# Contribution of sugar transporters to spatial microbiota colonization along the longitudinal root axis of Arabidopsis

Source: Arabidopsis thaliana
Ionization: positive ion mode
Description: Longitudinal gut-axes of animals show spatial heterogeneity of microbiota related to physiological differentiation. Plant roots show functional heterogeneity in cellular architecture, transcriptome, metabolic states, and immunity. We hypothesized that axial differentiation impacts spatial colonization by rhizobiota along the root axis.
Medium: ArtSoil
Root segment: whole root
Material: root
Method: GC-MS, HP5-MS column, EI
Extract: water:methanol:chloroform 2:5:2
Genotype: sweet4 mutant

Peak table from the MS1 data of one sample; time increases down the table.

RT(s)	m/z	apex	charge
364	89.0	3.3e3	-
364	99.0	2.4e3	-
364	174.0	1.3e4	1
365	115.0	4.1e3	-
365	228.0	5.2e3	1
365	146.1	4.7e3	-
366	128.1	5.1e3	-
366	95.0	2.2e3	-
366	129.0	1.8e3	-
366	97.1	4.4e3	-
367	146.1	3.6e3	-
367	98.1	3.2e3	-
367	151.0	8.7e3	1
368	70.1	1.0e4	-
368	84.1	8.0e3	-
368	113.1	5.9e3	-
368	99.1	3.4e3	-
368	166.0	2.5e3	1
368	83.0	1.9e3	-
369	174.1	9.1e3	1
369	112.1	2.7e3	-
369	211.0	1.9e3	1
369	191.0	1.6e4	1
369	279.0	9.7e3	1
369	189.0	6.0e3	1
369	193.0	5.9e3	1
369	247.0	5.4e3	1
369	263.0	3.8e3	1
369	176.9	3.0e3	-
369	265.0	2.8e3	1
369	140.0	2.2e3	-
369	205.0	2.0e3	-
370	187.0	3.4e3	1
370	145.0	2.6e3	-
370	256.0	2.0e3	1
371	85.1	8.2e3	-
372	71.1	1.1e4	-
372	113.1	2.7e3	-
372	151.0	1.9e3	-
372	192.1	1.6e4	-
372	101.0	7.2e3	-
372	193.0	5.7e3	1
372	87.0	5.3e3	-
372	115.0	4.5e3	-
372	66.9	4.5e3	-
372	88.9	4.2e3	-
372	61.0	4.1e3	-
372	102.0	5.8e3	-
372	129.0	5.2e3	-
372	203.0	3.7e3	-
372	175.0	2.8e3	-
373	128.0	3.3e3	-
376	174.1	8.1e3	1
376	285.0	2.7e3	1
377	221.0	3.5e3	1
377	251.0	2.7e3	-
377	197.0	2.5e3	-
378	83.0	2.2e3	-
378	117.0	8.9e3	-
378	129.0	2.8e3	-
379	164.9	2.0e3	1
381	177.1	1.5e4	1
381	205.1	1.2e4	1
381	133.0	9.2e3	-
381	161.0	5.7e3	1
381	81.0	4.1e3	-
382	191.0	3.3e3	-
382	66.9	2.2e3	-
383	281.1	7.5e3	1
383	193.0	6.0e3	1
383	237.0	5.5e3	-
383	238.0	2.4e3	-
386	173.1	3.4e3	1
387	129.1	4.0e3	-
387	117.0	5.8e3	-
387	145.0	5.6e3	-
387	160.1	5.4e3	1
387	146.1	4.6e3	-
387	98.1	4.3e3	-
387	83.0	3.9e3	-
387	144.0	3.2e3	-
387	201.1	1.0e4	1
389	154.0	1.3e4	1
391	170.0	6.5e3	1
391	120.0	2.8e3	-
391	217.0	8.0e3	1
391	102.0	3.4e3	-
394	173.1	3.3e3	1
396	198.0	2.6e3	-
396	144.1	1.9e3	-
397	145.0	9.7e3	-
397	129.0	7.8e3	-
397	143.0	6.2e3	-
397	115.1	6.0e3	-
397	111.0	4.6e3	-
397	160.1	4.4e3	-
397	109.1	4.3e3	-
397	187.1	1.9e3	1
397	117.0	1.1e4	-
397	159.1	9.7e3	-
397	173.1	3.7e3	1
397	146.1	4.4e3	-
397	89.0	2.6e3	-
397	113.1	7.9e3	-
397	99.0	2.5e3	-
397	71.1	1.5e4	-
397	85.1	9.1e3	-
397	84.1	4.5e3	-
398	92.0	2.0e3	-
400	244.0	1.2e4	1
400	151.0	6.6e3	-
400	152.0	3.3e3	-
400	274.0	2.0e3	-
400	187.1	1.3e4	1
400	103.0	1.6e4	-
401	190.1	1.0e4	-
401	100.1	7.3e3	-
401	218.1	5.5e3	-
401	94.0	3.8e3	-
401	128.1	3.1e3	-
401	101.1	2.6e3	-
401	114.0	2.1e3	-
401	191.0	3.1e3	-
401	101.8	2.2e3	-
401	84.0	2.0e3	-
401	71.1	6.6e3	-
401	85.1	3.9e3	-
402	204.0	4.7e3	1
404	217.0	1.9e3	-
407	155.0	2.8e3	-
409	142.0	3.1e3	-
411	209.0	2.0e3	1
411	240.0	1.1e4	1
411	225.0	1.0e4	1
411	155.0	1.0e4	1
411	332.0	6.4e3	1
411	88.0	5.5e3	-
411	221.0	5.2e3	1
411	278.1	4.9e3	1
411	205.0	4.5e3	1
411	151.0	2.1e3	-
411	103.1	1.0e4	-
411	204.1	6.8e3	-
411	105.0	6.6e3	-
411	104.0	3.5e3	-
412	176.0	3.9e3	-
412	124.1	9.6e3	1
412	67.0	8.5e3	-
412	80.0	6.2e3	-
412	68.1	4.8e3	-
412	71.0	4.5e3	-
412	112.0	4.3e3	-
412	101.1	3.5e3	-
412	113.0	2.6e3	-
412	65.0	2.3e3	-
412	82.1	1.4e4	-
412	126.0	1.4e4	-
412	139.1	1.4e4	-
412	96.1	1.1e4	-
412	81.0	9.7e3	-
412	122.1	9.6e3	-
412	138.1	8.3e3	-
412	95.1	7.8e3	-
412	141.1	7.2e3	-
412	94.1	6.6e3	-
412	123.1	6.5e3	-
412	111.1	4.8e3	-
412	93.0	4.5e3	-
412	140.1	2.9e3	-
412	121.0	2.8e3	-
412	114.0	2.6e3	-
412	109.0	2.6e3	-
414	146.1	2.9e3	-
415	207.0	7.7e3	1
415	265.0	5.8e3	1
415	249.0	4.0e3	1
415	325.1	1.5e4	1
415	193.0	3.1e3	1
415	191.0	3.1e3	1
415	267.0	2.0e3	1
415	228.0	7.2e3	1
415	129.0	4.3e3	-
416	124.1	9.2e3	1
416	138.1	7.6e3	-
416	80.0	6.5e3	-
416	108.0	4.7e3	-
416	112.0	3.8e3	-
416	139.1	1.4e4	1
416	126.0	1.4e4	-
416	82.1	1.3e4	-
416	96.1	1.1e4	-
416	81.1	9.4e3	-
416	67.0	8.6e3	-
416	122.0	7.2e3	-
416	95.1	6.9e3	-
416	123.1	6.7e3	-
416	94.0	6.5e3	-
416	141.1	6.3e3	-
416	98.1	4.9e3	-
416	111.1	4.6e3	-
416	93.0	3.8e3	-
416	101.0	3.4e3	-
416	121.1	2.5e3	-
416	65.0	2.1e3	-
417	115.0	3.6e3	-
418	251.1	1.2e4	-
418	113.0	7.1e3	-
418	161.0	2.5e3	-
418	182.0	2.4e3	-
419	109.0	5.6e3	-
419	68.1	8.3e3	-
419	210.0	7.8e3	-
419	143.0	6.5e3	-
419	212.1	5.9e3	1
419	114.0	4.0e3	-
419	99.0	3.2e3	-
419	120.0	2.7e3	-
419	195.0	2.5e3	-
419	252.0	2.5e3	-
419	171.0	8.2e3	1
419	156.0	4.8e3	-
419	220.0	3.5e3	-
419	102.0	2.5e3	-
419	112.0	2.4e3	-
419	196.0	1.8e3	-
420	190.0	3.8e3	-
420	146.1	3.4e3	-
420	219.0	2.0e3	-
420	204.1	2.6e3	-
420	189.0	2.2e3	-
420	173.0	3.6e3	1
420	145.0	3.1e3	-
422	169.0	4.7e3	-
422	125.0	7.4e3	-
422	95.0	2.6e3	-
422	221.1	3.0e3	-
422	225.0	5.1e3	-
422	205.0	3.0e3	-
423	116.0	1.8e3	-
424	151.0	2.1e3	-
424	150.0	6.8e3	-
424	122.0	2.5e3	-
424	92.0	2.1e3	-
427	144.0	1.4e4	-
427	71.1	1.4e4	-
427	99.1	7.4e3	-
427	85.1	7.1e3	-
427	114.0	6.3e3	-
427	151.0	5.8e3	-
427	113.0	5.5e3	-
427	189.0	5.4e3	-
427	128.0	2.2e3	-
427	137.0	1.8e3	-
427	188.0	1.1e4	-
427	158.0	1.0e4	-
427	143.0	5.9e3	-
427	129.0	4.1e3	-
428	177.0	5.0e3	1
429	81.0	1.0e4	-
429	281.0	2.4e3	-
429	83.0	2.1e3	-
429	111.0	7.8e3	-
429	109.0	2.1e3	-
429	154.0	2.1e3	-
429	250.9	2.1e3	-
429	339.0	2.0e3	1
430	98.0	3.6e3	-
430	231.0	2.6e3	-
430	113.0	9.2e3	-
430	84.1	3.7e3	-
430	112.0	3.3e3	-
432	101.0	7.9e3	-
432	129.0	5.3e3	-
432	116.0	4.2e3	-
432	173.0	3.4e3	-
432	160.0	2.2e3	-
432	111.0	3.9e3	-
434	234.1	2.0e3	1
435	138.0	2.1e3	-
435	137.0	4.4e3	-
436	146.1	5.7e3	-
436	171.0	1.8e3	-
436	188.1	4.3e3	-
436	170.0	2.9e3	-
436	165.0	1.8e3	-
437	152.0	6.7e3	1
437	167.0	2.1e3	-
437	267.0	5.3e3	1
437	355.0	5.6e3	1
437	139.9	3.2e3	-
439	85.1	3.7e3	-
440	191.0	2.6e3	-
440	115.9	2.0e3	-
441	146.1	2.7e3	-
442	115.0	3.4e3	-
443	129.1	2.6e3	-
443	187.1	1.2e4	1
443	117.0	9.0e3	-
444	128.0	1.1e4	-
445	355.0	3.2e3	1
445	266.9	3.1e3	-
446	159.0	2.6e3	-
446	189.1	2.6e3	-
446	231.0	1.9e3	1
446	216.1	1.0e4	-
446	188.1	9.6e3	-
446	114.0	4.9e3	-
446	217.1	2.9e3	-
447	146.0	4.1e3	-
447	102.0	2.0e3	-
447	151.0	2.2e3	-
447	116.0	2.1e3	-
447	195.1	1.6e4	1
447	82.5	9.4e3	-
447	178.1	9.2e3	-
447	117.0	6.9e3	-
447	179.0	4.9e3	-
447	105.0	4.7e3	-
447	104.0	3.9e3	-
447	152.0	2.3e3	-
448	150.0	4.8e3	-
448	136.0	4.4e3	-
448	122.0	2.3e3	-
450	89.0	3.7e3	-
450	172.0	2.3e3	-
451	189.0	2.8e3	1
451	207.0	1.4e4	1
451	249.0	8.1e3	-
451	191.0	4.4e3	1
451	193.0	2.4e3	1
451	205.0	2.4e3	-
451	170.1	2.1e3	-
451	265.0	1.3e4	-
451	266.0	4.2e3	-
451	250.9	3.9e3	1
451	267.0	3.3e3	1
451	188.1	2.7e3	-
451	249.9	2.5e3	-
451	187.1	3.4e3	-
452	355.0	1.9e3	1
453	66.9	2.8e3	-
453	68.0	4.0e3	-
453	109.0	3.0e3	-
453	97.1	4.4e3	-
453	99.0	2.9e3	-
453	113.0	2.7e3	-
453	89.0	4.9e3	-
453	137.0	2.9e3	1
453	82.0	2.6e3	-
453	180.9	1.9e3	-
453	211.0	1.4e4	1
453	256.0	1.2e4	1
453	135.0	9.8e3	-
453	195.0	8.7e3	1
453	98.0	7.3e3	-
453	119.0	3.2e3	-
453	121.0	2.3e3	-
453	167.0	2.2e3	-
453	224.9	2.1e3	-
455	166.0	2.3e3	-
455	168.0	2.0e3	-
456	151.0	3.8e3	-
458	241.0	3.1e3	-
458	187.0	2.0e3	-
460	117.0	5.3e3	-
460	188.0	2.1e3	-
460	176.1	1.5e4	1
460	86.0	1.2e4	-
460	104.0	8.2e3	-
460	218.1	6.1e3	1
460	101.0	5.2e3	-
460	99.0	5.2e3	-
460	116.0	4.8e3	-
460	105.0	4.0e3	-
460	204.0	2.0e3	-
460	103.0	1.6e4	-
460	146.1	1.2e4	-
460	119.1	1.0e4	1
460	191.1	9.3e3	1
460	100.0	7.3e3	-
460	171.0	4.8e3	-
460	88.0	4.0e3	-
460	162.0	3.6e3	-
460	61.0	3.3e3	-
460	115.0	3.1e3	-
460	189.0	2.8e3	-
460	172.0	1.9e3	-
461	225.0	7.3e3	1
461	195.0	1.8e3	1
461	227.0	5.7e3	1
461	237.0	5.7e3	1
461	268.0	2.4e3	-
461	180.9	2.1e3	-
463	216.1	6.9e3	1
463	231.1	2.6e3	1
463	189.0	1.9e3	-
463	188.1	7.4e3	-
463	172.0	4.3e3	1
463	114.0	2.6e3	-
464	70.1	1.0e4	-
